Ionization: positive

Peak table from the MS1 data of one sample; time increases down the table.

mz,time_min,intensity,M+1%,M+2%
540.137,7.21,1.7e5,-,-
289.122,7.21,1.3e5,-,-
189.039,7.21,1.3e5,-,-
116.079,7.21,1.2e5,-,-
353.119,7.21,9.1e4,-,-
116.062,7.21,9.0e4,-,-
395.110,7.21,8.0e4,-,-
385.016,7.21,7.0e4,-,-
158.027,7.21,6.6e4,-,-
440.058,7.21,6.4e4,-,-
481.114,7.21,6.1e4,-,-
146.027,7.21,6.1e4,-,-
378.114,7.21,5.0e4,-,-
361.087,7.21,4.9e4,-,-
466.119,7.24,4.8e5,21,-
392.118,7.24,3.4e5,20,-
315.034,7.24,2.5e5,-,-
413.120,7.24,2.2e5,-,-
414.104,7.24,1.7e5,-,-
116.077,7.24,1.6e5,-,-
306.081,7.24,1.4e5,-,-
205.064,7.24,1.4e5,-,-
422.109,7.24,1.2e5,-,-
243.061,7.24,1.2e5,-,-
117.077,7.24,1.1e5,-,-
389.166,7.24,9.9e4,-,-
176.038,7.24,9.4e4,-,-
421.145,7.24,9.0e4,-,-
522.126,7.24,9.0e4,-,-
478.155,7.24,8.7e4,-,-
417.080,7.24,7.2e4,-,-
354.202,7.24,6.6e4,-,-
562.119,7.24,6.4e4,-,-
413.108,7.24,5.4e4,-,-
412.124,7.24,5.4e4,-,-
333.044,7.24,4.9e4,-,-
369.042,7.26,2.7e5,-,-
290.111,7.26,1.7e5,-,-
171.029,7.26,1.0e5,-,-
272.076,7.26,6.9e4,-,-
450.124,7.26,6.2e4,-,-
310.176,7.26,5.9e4,-,-
218.047,7.26,5.7e4,-,-
218.066,7.26,5.0e4,-,-
270.073,7.29,1.5e5,-,-
544.132,7.29,1.4e5,-,-
294.106,7.29,7.5e4,-,-
347.072,7.29,7.1e4,-,-
244.093,7.29,5.2e4,-,-
176.092,7.31,2.0e5,-,-
155.011,7.31,1.6e5,-,-
189.123,7.31,1.5e5,-,-
217.118,7.31,1.4e5,-,-
429.044,7.31,8.3e4,-,-
236.057,7.31,8.3e4,-,-
463.086,7.31,7.3e4,-,-
163.133,7.31,5.4e4,-,-
152.047,7.31,5.2e4,-,-
384.153,7.34,4.1e5,-,-
538.162,7.34,2.4e5,-,-
528.135,7.34,1.9e5,-,-
356.121,7.34,9.7e4,-,-
176.055,7.34,9.0e4,-,-
463.029,7.34,8.8e4,-,-
150.076,7.36,2.7e5,-,-
229.155,7.36,2.1e5,-,-
446.058,7.36,1.8e5,-,-
256.092,7.36,1.3e5,-,-
192.116,7.36,1.1e5,-,-
276.090,7.36,9.6e4,-,-
289.114,7.36,8.3e4,-,-
526.121,7.36,6.9e4,-,-
577.167,7.36,6.5e4,-,-
588.137,7.36,5.3e4,-,-
279.093,7.36,4.5e4,-,-
160.133,7.36,4.3e4,-,-
123.044,7.39,4.1e5,12,-
132.066,7.39,3.4e5,-,-
147.044,7.39,3.0e5,-,-
119.049,7.39,2.5e5,-,-
616.173,7.39,2.3e5,-,-
606.147,7.39,1.9e5,-,-
122.082,7.39,1.8e5,-,-
423.092,7.39,1.8e5,-,-
469.037,7.39,1.2e5,-,-
366.149,7.39,1.1e5,-,-
587.196,7.39,1.1e5,-,-
194.113,7.39,1.1e5,-,-
347.097,7.39,1.0e5,-,-
273.038,7.39,7.7e4,-,-
230.066,7.39,7.2e4,-,-
620.162,7.39,6.2e4,-,-
184.060,7.39,6.0e4,-,-
151.097,7.39,5.8e4,-,-
638.173,7.39,5.7e4,-,-
158.068,7.39,5.6e4,-,-
598.164,7.39,5.5e4,-,-
91.054,7.39,5.5e4,-,-
128.071,7.39,5.1e4,-,-
193.143,7.39,4.3e4,-,-
